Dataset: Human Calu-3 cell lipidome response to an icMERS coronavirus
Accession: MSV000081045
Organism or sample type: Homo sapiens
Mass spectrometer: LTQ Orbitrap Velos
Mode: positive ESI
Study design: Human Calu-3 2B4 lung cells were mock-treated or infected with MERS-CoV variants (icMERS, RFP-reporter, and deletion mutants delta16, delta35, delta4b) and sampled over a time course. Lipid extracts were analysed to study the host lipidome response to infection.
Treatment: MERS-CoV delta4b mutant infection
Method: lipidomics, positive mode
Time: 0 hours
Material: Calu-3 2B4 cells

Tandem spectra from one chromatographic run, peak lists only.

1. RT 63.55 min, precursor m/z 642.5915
267.287=16
278.285=17
284.297=12
285.298=16
292.297=16
353.395=12
399.404=24
400.404=22
456.468=13
624.620=100

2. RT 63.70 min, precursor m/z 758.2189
184.073=76
221.084=46
281.051=100
299.061=70
339.289=61
341.018=60
355.070=57
359.028=45
367.320=58
415.037=71

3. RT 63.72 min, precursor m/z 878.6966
183.990=100
185.029=2
592.556=3
695.808=3
735.733=4
736.740=11
737.726=66
796.739=2
818.696=6
819.692=11

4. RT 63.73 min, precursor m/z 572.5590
95.085=100
106.956=58
137.133=62
217.061=56
238.803=55
300.234=56
350.301=76
456.032=56
554.468=61
554.566=69

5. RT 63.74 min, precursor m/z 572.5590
288.271=4
513.387=4
514.472=3
536.684=5
537.616=95
553.728=7
554.681=44
555.619=100
556.708=3
563.384=4

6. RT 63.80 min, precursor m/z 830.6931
184.031=100
185.038=20
186.030=7
470.448=4
689.774=16
707.814=3
771.808=7
787.690=38
812.958=3

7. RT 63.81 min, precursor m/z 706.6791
125.000=4
184.073=100
185.077=3
327.078=16
328.081=9
453.219=11
454.223=13
579.359=3
580.363=9

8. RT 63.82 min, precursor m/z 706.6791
184.020=41
453.306=8
454.317=7
565.789=5
579.477=61
580.483=100
630.754=13
648.761=12
688.844=13
689.877=4

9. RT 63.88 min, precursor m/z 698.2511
147.066=13
149.045=50
207.032=19
221.084=100
225.043=67
239.095=32
281.051=40
295.103=30
299.061=30
369.122=11

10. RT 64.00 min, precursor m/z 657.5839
201.183=7
215.184=12
295.294=23
313.315=67
331.312=7
369.364=8
387.380=78
389.396=92
565.668=6
639.689=100

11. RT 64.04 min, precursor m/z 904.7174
183.995=100
358.421=9
520.431=10
592.533=10
763.714=18
843.742=11
844.714=56
845.711=26
885.923=8
886.814=11

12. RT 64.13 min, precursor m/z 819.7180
183.972=100
184.984=27
185.995=8
760.658=2
801.829=13

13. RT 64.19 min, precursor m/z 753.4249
340.046=23
361.411=40
379.434=100
735.517=4
736.478=20

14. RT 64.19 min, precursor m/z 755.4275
340.014=19
341.080=13
342.058=25
361.399=51
362.422=15
379.381=100
380.438=60
381.412=79
695.663=12
738.319=70

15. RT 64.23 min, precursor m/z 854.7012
183.991=51
185.002=3
711.782=6
712.910=14
713.753=100
794.812=3
795.742=3

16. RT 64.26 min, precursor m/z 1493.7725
599.524=38
719.758=31
847.826=28
870.370=28
891.027=38
891.773=92
894.986=28
944.754=28
947.804=28
1476.047=100

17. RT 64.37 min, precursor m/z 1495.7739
618.721=48
776.714=40
842.988=63
853.455=58
890.556=45
892.584=100
893.760=41
895.628=64
1477.294=52
1478.254=65

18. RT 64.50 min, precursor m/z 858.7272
183.983=19
474.532=25
659.704=12
673.764=22
717.737=20
771.576=10
798.858=10
799.717=10
815.699=100
840.911=47

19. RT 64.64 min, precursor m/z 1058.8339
448.362=41
465.417=36
876.977=70
900.891=40
998.761=57
999.379=32
1000.077=37
1022.945=56
1040.272=65
1041.153=100

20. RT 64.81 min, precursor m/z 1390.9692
632.425=35
727.619=42
728.567=86
1321.581=35
1331.203=84
1339.235=42
1344.531=53
1354.781=52
1372.721=100
1373.327=77

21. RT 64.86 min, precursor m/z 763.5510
184.043=100
185.013=24
186.028=9
393.354=9
578.710=16
621.765=25
622.747=85
664.614=13
744.849=15
745.811=19

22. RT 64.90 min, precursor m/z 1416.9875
547.608=17
825.573=40
843.617=79
851.616=29
853.569=56
869.536=26
871.559=100
897.611=33
1398.385=24
1399.419=37

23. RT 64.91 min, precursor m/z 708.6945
184.073=65
185.077=15
328.081=31
329.084=22
454.222=36
455.225=62
456.228=39
580.363=16
581.366=69
582.369=100

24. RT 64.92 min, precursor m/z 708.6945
455.318=14
580.417=18
581.432=74
582.430=100
583.477=10
650.731=13
663.487=21
673.633=8
690.695=25
691.648=19

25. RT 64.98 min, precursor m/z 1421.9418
95.085=5
135.117=4
176.992=5
237.221=5
256.959=13
274.969=100
547.472=19
573.488=30
575.504=30
601.520=18

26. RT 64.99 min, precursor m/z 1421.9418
547.542=22
573.543=38
575.560=38
601.581=24
821.482=54
831.503=5
847.516=100
849.477=98
873.550=4
875.517=64

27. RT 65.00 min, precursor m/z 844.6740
183.977=100
184.983=4
659.672=21
703.708=3
720.739=2
784.895=3
785.689=34
786.695=10
825.887=3
826.854=5

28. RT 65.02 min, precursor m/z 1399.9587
548.757=28
575.539=60
576.700=31
824.651=30
825.748=34
1050.697=35
1357.106=73
1382.284=55
1383.165=100
1389.856=40

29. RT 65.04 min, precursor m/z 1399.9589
547.538=88
573.771=88
575.640=99
823.484=69
824.583=54
825.565=62
851.584=68
852.528=80
1381.273=61
1382.290=100

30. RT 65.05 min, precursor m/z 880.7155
125.000=1
184.073=41
185.077=3
880.722=100

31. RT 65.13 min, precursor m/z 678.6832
282.336=3
294.359=24
312.368=44
366.454=5
384.438=65
426.502=3
620.755=10
659.895=5
660.815=100
661.750=16

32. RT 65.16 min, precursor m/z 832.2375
149.045=28
184.073=19
221.084=45
281.051=43
285.010=18
299.062=32
341.018=22
355.070=100
359.029=18
415.037=22

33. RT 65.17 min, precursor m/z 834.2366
149.045=45
221.084=64
225.043=23
281.051=52
285.010=21
299.061=37
341.017=22
355.070=100
356.071=46
357.068=66

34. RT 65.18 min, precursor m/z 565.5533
141.056=25
155.056=27
169.072=36
183.120=31
197.182=26
239.147=27
253.209=57
291.270=64
297.251=68
309.269=100

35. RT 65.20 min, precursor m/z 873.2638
183.941=60
185.068=18
599.575=61
687.700=100
812.777=18
813.656=56
814.672=37
829.792=13
854.887=46
855.811=31

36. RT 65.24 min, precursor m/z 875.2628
600.709=10
601.650=40
689.780=28
690.767=26
733.846=10
751.853=9
815.685=100
816.736=42
831.775=12
857.893=8

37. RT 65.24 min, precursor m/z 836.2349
149.045=100
184.073=48
221.084=83
223.081=54
281.051=61
283.049=54
285.010=52
287.007=45
301.058=52
357.068=71

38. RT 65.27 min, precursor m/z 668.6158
254.284=3
266.284=21
284.295=29
366.373=2
384.384=10
632.634=10
650.645=100

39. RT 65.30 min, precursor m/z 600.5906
163.070=25
250.240=89
263.243=65
264.221=28
265.244=82
319.255=80
320.341=37
527.614=34
582.650=100
583.580=72

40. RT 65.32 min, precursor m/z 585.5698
95.085=57
97.101=44
109.101=94
123.116=100
135.080=77
192.957=36
341.877=36
406.226=34
457.997=41
573.114=41

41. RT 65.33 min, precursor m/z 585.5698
314.338=5
315.306=5
525.442=6
527.542=5
529.534=5
535.554=9
549.547=6
550.707=5
567.594=100
568.546=21

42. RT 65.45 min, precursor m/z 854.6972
183.993=100
655.645=5
673.799=5
674.860=3
713.766=49
794.751=29
795.762=27
810.701=4
811.729=4
836.913=4

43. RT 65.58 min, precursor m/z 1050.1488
268.300=4
269.303=2
296.332=3
297.335=3
507.570=2
524.577=54
525.580=100
526.583=51
527.586=6

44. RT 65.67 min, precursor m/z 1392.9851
864.837=22
868.953=73
1032.866=23
1108.896=28
1332.660=41
1333.554=59
1334.741=23
1356.473=29
1374.734=100
1375.486=73

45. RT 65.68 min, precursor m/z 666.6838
267.288=24
283.263=16
309.278=23
311.295=100
496.266=17
497.272=36
498.276=40
554.336=16
606.655=23
648.651=23

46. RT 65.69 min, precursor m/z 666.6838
311.350=21
542.668=9
606.792=17
608.115=8
609.141=15
610.483=53
630.761=11
631.701=9
648.717=100
649.665=35

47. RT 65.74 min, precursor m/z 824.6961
111.044=4
125.000=3
129.054=3
146.982=17
184.073=100
185.077=6
549.488=20
619.602=16
641.585=9
765.576=34

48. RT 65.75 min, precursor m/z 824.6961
184.010=3
525.470=15
549.551=100
551.480=23
553.520=16
579.513=17
683.749=2
765.636=42
807.499=14

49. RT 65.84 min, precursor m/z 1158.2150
498.407=31
525.514=18
532.412=42
575.485=23
634.852=25
926.024=20
1096.100=24
1097.978=36
1140.179=100
1141.319=35

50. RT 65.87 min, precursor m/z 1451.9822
95.085=5
256.959=13
274.969=100
275.973=7
575.503=20
576.507=24
577.510=10
601.519=17
602.523=24
603.527=11

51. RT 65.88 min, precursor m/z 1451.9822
575.674=33
576.649=31
601.703=32
602.670=35
849.656=75
850.589=87
851.581=18
875.668=75
876.622=100
877.602=26

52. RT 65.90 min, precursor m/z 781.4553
340.042=21
389.451=46
407.458=100
763.827=4
764.510=15

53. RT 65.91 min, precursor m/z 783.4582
389.413=57
390.401=28
391.434=33
407.411=100
408.406=66
409.438=94
723.620=87
724.562=42
765.902=26
766.610=28

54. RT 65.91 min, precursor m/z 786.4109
184.023=98
339.299=10
364.318=14
392.363=100
395.401=30
420.401=17
448.412=54
474.393=14
476.483=9
768.789=34

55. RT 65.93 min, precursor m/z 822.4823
183.977=100
548.619=7
551.652=9
681.736=11
698.717=7
724.615=6
762.669=10
763.608=81
779.620=64
804.842=21

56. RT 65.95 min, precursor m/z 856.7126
183.994=100
184.968=3
592.574=3
715.737=30
838.878=2

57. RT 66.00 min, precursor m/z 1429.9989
575.667=13
576.686=26
601.676=12
603.734=16
853.760=12
854.865=14
904.959=34
905.894=72
906.989=100
1412.384=30

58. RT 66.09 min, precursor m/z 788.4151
184.025=100
184.960=5
392.408=4
393.364=4
449.513=2
647.804=11
769.870=6
770.868=5

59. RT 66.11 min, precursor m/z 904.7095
183.984=100
594.629=8
762.864=7
763.879=22
843.794=10
844.739=77
845.743=44
885.926=9
886.939=19
887.814=9

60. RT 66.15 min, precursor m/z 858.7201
183.983=100
185.006=15
186.006=5
593.567=2
799.801=3
815.835=4
839.888=5
840.842=7

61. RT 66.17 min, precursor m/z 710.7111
411.471=26
439.489=26
465.502=28
493.503=31
521.598=26
652.773=100
675.747=23
691.971=16
692.818=62
693.735=31

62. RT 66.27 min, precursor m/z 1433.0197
849.478=20
850.736=27
858.727=17
885.626=20
1107.081=18
1161.040=25
1271.204=26
1372.969=22
1414.693=38
1415.546=100

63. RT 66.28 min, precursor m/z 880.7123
183.970=37
674.836=2
696.728=4
697.696=3
739.721=21
819.862=10
820.719=100
821.672=54
862.867=2

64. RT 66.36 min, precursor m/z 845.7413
184.000=100
184.985=5
660.734=5
704.752=16
785.773=2
786.719=3
826.903=3
827.868=16

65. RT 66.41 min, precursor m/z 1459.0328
857.638=50
867.705=55
871.614=100
875.791=53
883.803=63
885.710=56
897.700=48
1399.468=49
1440.541=81
1441.519=61

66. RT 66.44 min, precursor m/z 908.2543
149.045=31
184.073=100
221.084=47
225.043=23
281.051=25
341.018=39
355.070=49
356.070=24
357.068=24
359.029=27

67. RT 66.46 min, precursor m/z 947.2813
550.597=12
603.645=14
783.880=14
869.896=14
886.898=19
887.830=50
888.719=33
912.153=18
929.046=100
929.924=63

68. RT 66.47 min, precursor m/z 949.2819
502.730=29
863.785=27
864.771=25
870.000=18
888.733=35
889.699=33
897.823=25
918.958=24
931.051=60
931.986=100

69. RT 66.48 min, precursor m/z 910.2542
149.045=100
184.073=70
221.085=70
225.043=51
281.051=47
285.010=41
299.061=36
341.018=41
343.015=63
361.026=57

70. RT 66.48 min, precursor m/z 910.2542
343.062=29
355.078=28
356.109=27
357.096=53
358.084=15
429.195=38
430.154=50
431.144=100
432.151=45
433.125=41

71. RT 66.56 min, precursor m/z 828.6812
184.020=100
504.553=3
629.686=4
687.782=9
768.775=18
769.753=20
809.972=3
810.890=8
811.702=2

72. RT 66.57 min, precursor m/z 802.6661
183.995=100
603.765=3
661.716=21
759.655=3
783.869=11
784.875=12

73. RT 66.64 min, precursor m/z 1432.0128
575.593=73
576.728=41
603.793=30
839.633=29
849.662=40
881.091=43
881.971=32
1372.109=41
1413.582=83
1414.476=100

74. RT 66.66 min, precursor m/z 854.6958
184.037=48
504.429=3
713.776=4
793.837=9
794.779=100
795.737=73
796.491=3
810.748=3
835.982=3
836.926=4

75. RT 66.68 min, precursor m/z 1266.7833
744.733=13
1073.762=21
1180.250=14
1208.227=41
1209.195=16
1222.349=14
1231.216=15
1232.226=14
1249.372=71
1250.241=100

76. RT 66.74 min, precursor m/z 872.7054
184.018=100
608.685=3
616.701=2
687.774=11
812.840=3
813.774=4
814.817=5
853.975=6
854.915=9
855.771=4

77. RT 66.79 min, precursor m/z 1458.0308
601.657=57
602.613=53
603.639=44
604.628=43
849.605=52
851.597=46
853.728=40
857.624=63
875.667=64
1440.267=100

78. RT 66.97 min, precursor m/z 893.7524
118.056=7
146.981=15
184.073=100
185.076=13
271.803=7
475.721=6
524.575=16
639.146=6
690.022=6
756.880=7

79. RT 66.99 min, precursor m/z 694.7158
267.319=6
311.326=7
338.403=13
631.678=7
636.698=100
648.707=6
659.773=7
675.493=6
676.725=71
677.805=25

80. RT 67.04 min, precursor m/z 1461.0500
857.748=100
858.628=36
868.535=36
871.520=50
872.629=75
877.667=57
885.722=44
886.698=86
1417.513=40
1443.521=62

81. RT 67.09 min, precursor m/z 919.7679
146.981=12
182.196=6
184.073=100
322.753=5
639.147=20
715.652=6
737.650=10
744.450=5
764.866=6
832.587=10

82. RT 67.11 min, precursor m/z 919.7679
550.834=22
637.630=27
639.372=66
832.778=32
859.810=48
860.857=55
861.953=37
901.004=50
901.924=100
902.919=28

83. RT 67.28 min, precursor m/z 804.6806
184.024=100
185.008=3
605.663=29
619.761=3
663.731=4
745.660=3
785.833=3
786.857=5

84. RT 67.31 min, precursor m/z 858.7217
184.020=81
185.029=19
186.032=4
281.203=3
601.577=4
602.608=3
717.819=100
798.878=3
799.815=3
841.023=8

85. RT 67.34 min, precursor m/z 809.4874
333.402=2
340.011=19
417.468=60
434.891=7
435.511=100
749.683=2
792.390=15

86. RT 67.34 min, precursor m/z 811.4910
146.982=65
184.073=100
264.270=9
449.035=6
510.907=7
605.546=15
606.554=9
627.532=21
628.544=11
770.368=7

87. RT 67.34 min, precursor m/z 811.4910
339.997=20
417.477=46
418.482=39
435.502=78
437.509=71
751.631=100
752.624=51
792.829=17
793.734=30
794.567=26

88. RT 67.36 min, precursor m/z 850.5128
125.000=3
146.982=12
184.073=100
185.077=4
186.078=2
274.969=6
576.505=3
645.616=6
667.598=4
791.591=12

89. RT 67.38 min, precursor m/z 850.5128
184.001=15
576.592=17
577.658=7
651.639=13
709.809=6
790.610=8
791.712=100
807.823=13
831.961=6
832.896=13

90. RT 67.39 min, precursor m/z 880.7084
183.999=47
604.667=5
605.620=8
696.831=3
739.786=10
819.870=8
820.758=100
821.729=55
837.684=18
862.862=3

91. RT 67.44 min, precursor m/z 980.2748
149.045=69
221.085=94
225.043=54
239.095=32
281.051=100
299.062=73
341.018=91
355.070=88
359.029=68
415.037=46

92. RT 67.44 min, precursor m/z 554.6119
296.332=37
297.335=48
298.339=6
300.327=4
301.330=5
535.602=24
536.605=6
554.615=100

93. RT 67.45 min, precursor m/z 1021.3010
432.469=32
575.903=28
614.723=30
781.683=28
933.805=49
964.039=30
978.033=28
988.170=29
1004.116=79
1005.076=100

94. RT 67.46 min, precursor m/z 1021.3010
468.659=41
552.724=36
553.706=54
574.722=57
613.677=36
658.831=35
960.870=51
961.755=63
1003.023=63
1004.009=100

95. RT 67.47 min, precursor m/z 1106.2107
296.331=5
297.335=4
535.602=2
552.609=57
553.612=100
554.614=49
555.616=5

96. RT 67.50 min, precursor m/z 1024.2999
504.464=19
878.533=15
962.109=35
963.473=39
964.949=24
965.998=16
980.287=23
983.164=20
1006.016=97
1007.081=100

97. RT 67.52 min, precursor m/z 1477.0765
601.588=49
602.577=38
873.522=22
874.597=24
875.532=100
876.536=100
877.638=12
882.661=10
899.588=11
900.503=20

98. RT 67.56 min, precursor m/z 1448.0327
574.650=25
601.599=21
848.634=31
849.681=41
855.606=62
872.703=25
873.659=100
874.669=30
875.651=28
876.728=32

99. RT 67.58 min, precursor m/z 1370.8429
817.813=36
818.871=100
819.869=21
1157.254=13
1310.381=18
1311.506=20
1334.581=16
1352.295=19
1353.462=36
1354.506=14

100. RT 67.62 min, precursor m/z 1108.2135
296.332=16
297.335=23
298.338=13
535.601=5
536.604=7
552.609=18
553.612=69
554.615=100
555.617=69
556.620=19

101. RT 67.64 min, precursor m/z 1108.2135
553.093=38
553.931=99
554.690=100
555.553=55
556.561=8

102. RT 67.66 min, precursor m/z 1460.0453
839.650=20
857.546=22
859.622=15
867.564=22
871.536=41
879.695=25
885.585=41
899.576=25
1442.301=30
1460.066=100

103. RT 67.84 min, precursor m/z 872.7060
184.006=100
608.649=3
615.699=3
687.724=13
731.868=4
812.804=4
813.715=7
854.050=5
854.937=11
855.796=6

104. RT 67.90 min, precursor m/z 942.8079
563.624=79
657.666=26
882.982=62
883.806=25
889.946=17
891.860=50
907.923=51
924.206=28
924.992=100
925.999=44

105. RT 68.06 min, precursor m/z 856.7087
184.015=100
553.502=6
554.553=20
555.540=20
579.647=12
580.660=33
581.646=47
582.557=6
838.993=5
839.803=8

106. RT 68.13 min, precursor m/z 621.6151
155.122=51
225.177=51
239.216=68
297.308=71
309.340=78
347.420=100
365.420=94
592.792=64
593.776=70
603.725=78

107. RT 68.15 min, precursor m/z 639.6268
144.994=7
158.017=8
173.004=29
201.115=100
219.118=7
313.343=12
583.517=7
620.763=6
621.679=79
622.563=13

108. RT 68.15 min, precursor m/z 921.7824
146.982=25
184.073=80
247.205=5
370.402=6
552.508=7
552.608=100
639.142=12
665.501=7
716.665=13
738.644=21

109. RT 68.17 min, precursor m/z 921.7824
551.626=12
552.732=100
639.308=10
647.669=36
648.670=25
737.800=8
738.864=8
861.775=41
862.804=32
903.940=16

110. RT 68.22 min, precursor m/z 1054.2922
149.045=60
221.084=96
225.042=46
239.095=32
281.051=81
299.061=55
341.018=59
355.070=100
359.028=52
415.035=33

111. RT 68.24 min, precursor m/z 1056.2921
149.045=100
221.084=91
225.043=73
239.095=32
281.051=85
285.009=52
299.061=65
341.018=45
355.070=42
359.029=35

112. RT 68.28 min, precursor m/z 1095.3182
490.436=100
491.336=85
773.525=21
1034.162=23
1036.099=51
1038.626=32
1051.818=23
1078.143=93
1079.126=69
1089.976=27

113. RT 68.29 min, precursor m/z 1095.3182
490.484=100
491.426=27
518.522=30
546.489=12
772.674=17
1008.265=14
1035.064=14
1052.112=13
1077.228=41
1078.094=32

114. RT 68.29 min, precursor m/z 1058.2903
149.045=84
221.084=100
225.043=63
281.051=79
283.048=48
299.061=58
341.018=43
355.070=72
356.070=57
357.068=62

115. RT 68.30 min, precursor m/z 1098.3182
651.758=17
782.503=19
1036.169=46
1037.969=67
1038.864=38
1040.189=26
1052.903=21
1080.190=100
1081.327=51
1082.278=21

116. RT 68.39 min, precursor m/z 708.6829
184.073=100
185.077=27
448.804=20
514.887=36
532.900=17
540.888=18
542.883=16
552.607=70
622.808=28
690.715=20

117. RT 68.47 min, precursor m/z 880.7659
184.030=43
579.542=25
581.670=8
605.683=55
607.735=11
820.867=45
821.784=100
837.763=8
863.058=13
863.935=12

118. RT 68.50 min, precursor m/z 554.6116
296.539=27
297.500=32
535.838=100
